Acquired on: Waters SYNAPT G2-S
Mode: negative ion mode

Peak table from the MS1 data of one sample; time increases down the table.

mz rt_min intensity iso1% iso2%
317.066 9.02 1.4e5 - -
595.036 9.02 1.3e5 - -
464.989 9.02 1.0e5 - -
466.989 9.02 9.9e4 - -
526.989 9.02 8.9e4 - -
450.987 9.02 8.6e4 - -
532.982 9.02 8.2e4 - -
262.978 9.02 8.1e4 - -
474.980 9.02 7.9e4 - -
549.073 9.02 7.7e4 - -
458.987 9.02 7.4e4 - -
434.985 9.02 7.2e4 - -
335.022 9.02 7.1e4 - -
570.987 9.02 5.8e4 - -
663.020 9.02 5.7e4 - -
580.354 9.02 5.5e4 - -
476.987 9.02 5.5e4 - -
540.986 9.02 5.5e4 - -
625.011 9.02 5.1e4 - -
428.038 9.02 4.8e4 - -
396.983 9.02 4.2e4 - -
410.975 9.02 4.2e4 - -
582.978 9.02 4.0e4 - -
271.225 9.06 3.5e5 18 -
528.303 9.06 3.0e5 54 16
528.974 9.06 1.4e5 - -
488.982 9.06 1.2e5 - -
491.000 9.06 9.4e4 - -
530.975 9.06 9.3e4 - -
556.984 9.06 7.9e4 - -
496.980 9.06 7.1e4 - -
564.993 9.06 6.9e4 - -
458.981 9.06 6.7e4 - -
387.092 9.06 6.5e4 - -
500.966 9.06 6.5e4 - -
330.966 9.06 6.4e4 - -
485.126 9.06 6.4e4 - -
331.087 9.06 5.5e4 - -
606.370 9.06 5.4e4 - -
729.005 9.06 4.3e4 - -
572.985 9.06 4.3e4 124 -
304.979 9.06 3.9e4 - -
340.996 9.09 1.2e5 - -
468.978 9.09 1.1e5 - -
627.141 9.09 1.0e5 - -
407.229 9.09 9.4e4 - -
538.990 9.09 9.0e4 - -
466.316 9.09 8.9e4 - -
520.982 9.09 8.1e4 - -
413.071 9.09 7.8e4 - -
510.985 9.09 7.7e4 - -
442.980 9.09 7.6e4 - -
524.981 9.09 7.4e4 - -
666.388 9.09 7.4e4 - -
504.984 9.09 7.1e4 - -
498.983 9.09 6.0e4 - -
550.979 9.09 5.5e4 - -
562.983 9.09 5.3e4 - -
440.982 9.09 5.3e4 - -
566.990 9.09 5.2e4 - -
350.122 9.09 4.2e4 - -
536.971 9.09 3.6e4 - -
292.978 9.09 3.6e4 - -
340.841 9.13 4.4e5 10 54
577.075 9.13 3.8e5 - -
338.846 9.13 3.4e5 11 -
506.985 9.13 1.6e5 - -
260.884 9.13 1.5e5 - -
610.364 9.13 1.3e5 41 -
478.288 9.13 1.3e5 - -
245.860 9.13 1.2e5 - -
258.889 9.13 1.2e5 - -
508.986 9.13 1.1e5 - -
447.005 9.13 1.1e5 - -
289.073 9.13 1.0e5 - -
243.863 9.13 1.0e5 - -
480.984 9.13 9.4e4 - -
262.880 9.13 8.3e4 - -
411.069 9.13 8.0e4 - -
344.835 9.13 7.8e4 - -
255.194 9.13 6.2e4 - -
247.857 9.13 5.7e4 - -
452.975 9.13 5.6e4 - -
264.873 9.13 4.5e4 - -
329.243 9.13 4.4e4 - -
376.979 9.13 3.4e4 - -
407.123 9.17 1.9e5 - -
315.193 9.17 1.4e5 - -
517.080 9.17 1.3e5 - -
544.966 9.17 8.5e4 - -
448.981 9.17 8.1e4 - -
329.164 9.17 7.5e4 - -
641.034 9.17 6.6e4 - -
518.977 9.17 6.3e4 - -
371.146 9.17 5.1e4 - -
516.974 9.17 4.4e4 - -
661.380 9.17 3.4e4 - -
328.167 9.20 3.3e5 - -
484.979 9.20 7.1e4 - -
618.366 9.20 5.6e4 - -
674.383 9.20 4.5e4 - -
430.968 9.20 4.0e4 - -
300.985 9.20 3.9e4 - -
154.896 9.20 3.6e4 - -
613.317 9.20 3.5e4 - -
331.185 9.20 3.3e4 - -
269.209 9.24 3.0e5 23 -
425.252 9.24 2.1e5 25 -
578.078 9.24 1.1e5 - -
333.132 9.24 8.5e4 - -
353.991 9.24 8.5e4 - -
472.987 9.24 6.4e4 - -
494.977 9.24 6.2e4 - -
444.075 9.24 5.0e4 - -
513.071 9.24 4.2e4 - -
476.978 9.24 3.9e4 - -
310.157 9.24 3.7e4 - -
393.169 9.27 3.0e5 25 17
381.229 9.27 1.1e5 - -
464.980 9.27 7.8e4 - -
197.062 9.27 7.4e4 - -
607.101 9.27 6.9e4 - -
617.347 9.27 4.5e4 - -
182.039 9.27 4.4e4 - -
325.077 9.27 4.4e4 - -
673.343 9.27 4.2e4 - -
394.038 9.27 4.1e4 - -
665.012 9.27 4.0e4 - -
325.124 9.27 3.9e4 - -
305.046 9.27 3.8e4 - -
625.124 9.27 3.8e4 - -
331.261 9.27 3.4e4 - -
477.193 9.30 2.8e5 32 -
412.141 9.30 8.5e4 - -
409.147 9.30 7.4e4 - -
280.980 9.30 7.2e4 - -
636.379 9.30 7.0e4 42 -
411.146 9.30 5.9e4 - -
546.962 9.30 5.5e4 - -
629.104 9.30 5.0e4 - -
340.120 9.30 4.9e4 - -
706.418 9.30 4.7e4 - -
576.359 9.30 4.2e4 - -
646.399 9.30 3.8e4 - -
221.086 9.30 3.7e4 - -
561.252 9.30 3.4e4 - -
309.157 9.34 2.1e5 - -
291.158 9.34 2.1e5 - -
183.010 9.34 1.9e5 - -
337.187 9.34 1.4e5 - -
285.240 9.34 1.2e5 - -
323.169 9.34 1.1e5 - -
539.007 9.34 7.8e4 - -
443.079 9.34 7.0e4 - -
546.954 9.34 4.3e4 - -
662.392 9.34 3.4e4 - -
267.194 9.37 1.5e5 - -
134.864 9.37 7.7e4 - -
300.148 9.37 7.5e4 - -
467.158 9.37 4.9e4 - -
885.533 9.37 3.5e4 - -
382.122 9.37 3.5e4 - -
798.426 9.37 3.3e4 - -
136.862 9.37 3.3e4 - -
321.208 9.40 2.0e5 21 -
258.003 9.40 1.9e5 - -
243.194 9.40 1.5e5 - -
132.867 9.40 7.1e4 - -
597.026 9.40 6.6e4 - -
411.062 9.40 4.9e4 - -
557.305 9.40 4.4e4 - -
308.996 9.40 3.9e4 - -
502.968 9.40 3.9e4 - -
263.876 9.40 2.9e4 - -
365.227 9.44 1.1e5 - -
579.078 9.44 9.6e4 - -
371.241 9.44 7.7e4 - -
397.160 9.44 6.9e4 - -
543.101 9.44 5.6e4 - -
475.108 9.44 5.2e4 - -
341.113 9.44 4.0e4 - -
383.036 9.44 3.6e4 - -
551.076 9.44 3.4e4 - -
843.518 9.44 2.7e4 - -
365.138 9.48 1.6e5 28 -
479.194 9.48 4.7e4 - -
880.588 9.48 4.6e4 68 -
475.196 9.48 4.3e4 - -
549.070 9.48 3.5e4 - -
609.069 9.48 3.2e4 - -
572.992 9.48 3.1e4 - -
478.291 9.52 2.6e5 32 -
355.245 9.52 1.4e5 - -
379.073 9.52 1.2e5 - -
277.143 9.52 1.1e5 - -
837.570 9.52 1.0e5 - -
369.215 9.52 5.8e4 - -
340.114 9.52 3.7e4 - -
336.980 9.52 3.5e4 - -
425.099 9.52 3.4e4 - -
